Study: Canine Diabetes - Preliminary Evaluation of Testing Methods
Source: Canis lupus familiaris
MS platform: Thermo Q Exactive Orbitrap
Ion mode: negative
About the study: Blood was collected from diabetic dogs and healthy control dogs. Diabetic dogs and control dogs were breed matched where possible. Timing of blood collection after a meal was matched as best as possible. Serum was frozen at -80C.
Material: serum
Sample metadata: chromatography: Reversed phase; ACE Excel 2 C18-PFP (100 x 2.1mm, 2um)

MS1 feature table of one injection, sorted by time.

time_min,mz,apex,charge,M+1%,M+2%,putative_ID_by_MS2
0.64,246.9449,1.5e6,-,-,-,
0.64,224.9629,5.5e5,-,-,-,
0.65,112.9856,5.9e7,1,2,1,
0.65,248.9603,2.3e7,1,4,-,
0.65,316.9477,1.8e7,-,-,-,
0.65,180.9730,1.1e7,1,3,-,
0.65,384.9352,1.1e7,-,-,-,
0.65,452.9229,9.0e6,-,-,-,
0.66,238.9317,8.9e6,-,-,-,
0.66,306.9191,6.9e6,-,-,-,
0.66,298.8872,4.5e6,-,-,-,
0.66,170.9443,4.3e6,-,-,-,
0.66,240.9285,2.9e6,-,-,-,
0.66,308.9160,2.3e6,-,-,-,
0.66,172.9413,1.4e6,-,-,-,
0.66,232.9147,5.3e5,-,-,-,
0.68,102.9566,2.3e7,-,-,-,
0.68,104.9537,9.0e6,-,-,-,
0.68,164.9272,1.1e6,-,-,-,
0.68,154.8984,5.9e5,-,-,-,
0.69,92.9277,4.9e7,-,-,-,
0.69,94.9247,3.1e7,-,-,-,
0.69,278.8296,1.3e7,-,-,-,
0.69,270.7979,1.2e7,-,-,-,
0.69,266.8038,1.1e7,-,-,-,
0.69,276.8325,1.1e7,-,-,-,
0.69,218.8740,7.0e6,-,-,-,
0.69,220.8710,6.8e6,-,-,-,
0.69,280.8267,6.3e6,-,-,-,
0.69,288.8585,5.5e6,-,-,-,
0.69,96.9218,5.4e6,-,-,-,
0.69,336.7884,4.3e6,-,-,-,
0.69,160.9154,3.9e6,-,-,-,
0.69,334.7914,2.7e6,-,-,-,
0.69,338.7853,2.7e6,-,-,-,
0.69,162.9125,2.6e6,-,-,-,
0.69,222.8681,2.3e6,-,-,-,
0.69,344.8200,2.2e6,-,-,-,
0.69,452.7061,2.0e6,-,-,-,
0.69,454.7030,1.9e6,-,-,-,
0.69,394.7469,1.8e6,-,-,-,
0.69,570.6200,1.6e6,-,-,-,
0.69,396.7438,1.4e6,-,-,-,
0.69,404.7757,1.4e6,-,-,-,
0.69,282.8237,1.3e6,-,-,-,
0.69,512.6613,1.2e6,-,-,-,
0.69,568.6232,1.2e6,-,-,-,
0.69,572.6167,1.2e6,-,-,-,
0.69,510.6647,1.1e6,-,-,-,
0.69,456.7001,1.0e6,-,-,-,
0.69,214.8365,9.5e5,-,-,-,
0.69,450.7088,8.7e5,-,-,-,
0.69,340.7822,8.5e5,-,-,-,
0.69,392.7499,8.3e5,-,-,-,
0.69,514.6579,7.8e5,-,-,-,
0.69,398.7406,6.1e5,-,-,-,
0.70,560.5910,1.9e6,-,-,-,
0.70,284.7749,1.7e6,-,-,-,
0.70,558.5941,1.5e6,-,-,-,
0.70,286.7721,1.0e6,-,-,-,
0.70,282.7778,1.0e6,-,-,-,
0.70,576.5652,5.2e5,-,-,-,
0.71,268.8008,1.8e7,-,-,-,
0.71,152.8837,1.6e7,-,-,-,
0.71,150.8866,1.4e7,-,-,-,
0.71,210.8424,8.8e6,-,-,-,
0.71,154.0622,8.3e6,-,-,-,
0.71,208.8454,7.1e6,-,-,-,
0.71,154.8808,5.6e6,-,-,-,
0.71,326.7594,4.8e6,-,-,-,
0.71,212.8395,4.1e6,-,-,-,
0.71,328.7566,4.0e6,-,-,-,
0.71,272.7951,3.5e6,-,-,-,
0.71,324.7624,2.6e6,-,-,-,
0.71,502.6325,2.5e6,-,-,-,
0.71,444.6739,2.4e6,-,-,-,
0.71,442.6769,2.4e6,-,-,-,
0.71,500.6356,1.9e6,-,-,-,
0.71,562.5880,1.8e6,-,-,-,
0.71,504.6296,1.7e6,-,-,-,
0.71,388.7123,1.6e6,-,-,-,
0.71,446.6708,1.5e6,-,-,-,
0.71,564.5839,1.1e6,-,-,-,
0.71,794.4226,1.1e6,-,-,-,
0.71,440.6797,9.6e5,-,-,-,
0.71,792.4255,8.5e5,-,-,-,
0.71,618.5493,8.4e5,-,-,-,
0.71,796.4200,8.4e5,-,-,-,
0.71,138.8752,7.5e5,-,-,-,
0.71,620.5468,7.1e5,-,-,-,
0.71,156.8778,6.5e5,-,-,-,
0.71,506.6234,6.5e5,-,-,-,
0.71,166.8603,6.0e5,-,-,-,
0.71,798.4154,5.9e5,-,-,-,
0.71,136.8775,5.5e5,-,-,-,
0.71,498.6385,5.4e5,-,-,-,
0.71,448.6675,5.2e5,-,-,-,
0.71,676.5096,5.2e5,-,-,-,
0.71,342.7334,5.0e5,-,-,-,
0.72,124.0074,2.0e7,-,-,-,C2H7NO3S [M-H]-
0.72,203.0207,5.8e6,-,-,-,
0.72,181.9660,5.4e6,-,-,-,
0.72,262.9757,2.1e6,-,-,-,
0.72,80.9162,2.0e6,-,-,-,
0.72,183.9629,2.0e6,-,-,-,
0.72,205.0177,1.8e6,-,-,-,
0.72,108.9018,1.3e6,-,-,-,
0.72,239.9245,1.2e6,-,-,-,
0.72,126.0032,9.3e5,-,-,-,
0.72,110.8990,9.0e5,-,-,-,
0.72,231.0269,7.8e5,-,-,-,
0.72,131.0462,7.2e5,-,-,-,
0.72,229.0123,6.8e5,-,-,-,
0.72,168.8574,5.7e5,-,-,-,
0.72,271.0071,5.3e5,-,-,-,
0.73,215.0328,7.8e8,1,7,32,
0.73,145.0619,4.1e7,1,6,-,
0.73,213.0175,1.2e7,1,7,-,
0.73,225.0991,6.9e6,-,-,-,
0.73,179.0562,6.6e6,-,-,-,
0.73,177.0405,6.6e6,-,-,-,
0.73,193.0352,4.1e6,1,6,-,
0.73,159.0298,3.5e6,-,-,-,
0.73,225.0614,3.3e6,-,-,-,
0.73,175.0248,3.3e6,-,-,-,
0.73,221.0300,3.2e6,-,-,-,
0.73,178.0485,2.8e6,-,-,-,
0.73,181.0384,2.3e6,-,-,-,
0.73,325.1254,1.9e6,-,-,-,
0.73,117.0194,1.3e6,-,-,-,C4H5O4-
0.73,161.0456,1.3e6,-,-,-,
0.73,113.0243,1.2e6,-,-,-,
0.73,87.0083,1.2e6,-,-,-,
0.73,281.0042,1.1e6,-,-,-,
0.73,176.0330,1.0e6,-,-,-,
0.73,283.0579,9.9e5,-,-,-,
0.73,115.0037,9.7e5,-,-,-,
0.73,127.0513,8.9e5,-,-,-,
0.73,189.0038,7.8e5,-,-,-,
0.73,101.0242,7.2e5,-,-,-,C4H5O3-
0.73,161.0091,7.2e5,-,-,-,
0.73,173.0094,7.1e5,-,-,-,
0.73,143.0350,6.5e5,-,-,-,
0.73,216.9475,6.1e5,-,-,-,
0.73,147.0298,6.1e5,-,-,-,
0.73,183.0358,6.0e5,-,-,-,
0.73,217.1172,5.6e5,-,-,-,
0.73,142.9986,5.2e5,-,-,-,
0.75,367.1050,2.7e7,1,13,3,
0.75,223.0456,2.4e7,1,8,2,C7H11O8-
0.75,80.9744,1.2e7,1,1,44,
0.75,366.1088,6.8e6,-,-,-,
0.75,195.0509,4.1e6,1,8,-,
0.75,197.0223,3.2e6,1,8,35,
0.75,118.0510,2.0e6,-,-,-,
0.75,411.0951,1.2e6,-,-,-,
0.75,103.0034,1.0e6,-,-,-,
0.75,155.0116,8.4e5,-,-,-,
0.75,122.9758,7.8e5,-,-,-,
0.75,267.0355,5.1e5,-,-,-,
0.76,124.9914,2.4e7,1,2,4,
0.76,277.0368,1.6e7,1,8,-,
0.76,258.9820,1.2e7,1,7,97,
0.76,276.0406,4.1e6,-,-,-,
0.76,295.0475,4.0e6,-,-,-,
0.76,80.9162,3.4e6,-,-,-,
0.76,165.0405,3.2e6,-,-,-,
0.76,78.9182,3.2e6,-,-,-,
0.76,241.0293,1.7e6,-,-,-,
0.76,294.0515,9.9e5,-,-,-,
0.76,131.9986,9.2e5,-,-,-,
0.76,195.9923,8.2e5,-,-,-,
0.76,243.0255,6.0e5,-,-,-,
0.76,242.0516,6.0e5,-,-,-,
0.76,383.1001,5.3e5,-,-,-,
0.76,294.0697,5.0e5,-,-,-,
0.77,323.0789,1.4e7,-,-,-,
0.77,146.0459,4.9e6,1,4,-,
0.77,322.0825,3.7e6,-,-,-,
0.77,132.9951,3.5e6,-,-,-,
0.77,163.0248,3.4e6,1,6,-,
0.77,239.1148,2.8e6,1,11,-,
0.77,257.0544,2.1e6,1,17,30,
0.77,292.0721,1.6e6,-,-,-,
0.77,269.0511,1.2e6,1,6,-,
0.77,185.0220,7.6e5,-,-,-,
0.77,154.8984,6.9e5,-,-,-,
0.78,174.0883,1.8e7,1,6,-,
0.78,164.0387,1.3e7,-,-,-,
0.78,279.0527,9.8e6,1,9,-,
0.78,189.0212,8.9e6,-,-,-,
0.78,210.0652,4.1e6,1,7,35,
0.78,233.0107,3.1e6,-,-,-,
0.78,131.0826,2.5e6,1,6,-,
0.78,278.0561,2.3e6,-,-,-,
0.78,188.0249,2.2e6,-,-,-,
0.78,200.0154,2.2e6,-,-,-,
0.78,232.0469,2.1e6,-,-,-,
0.78,199.9692,1.6e6,-,-,-,
0.78,344.1020,8.4e5,-,-,-,
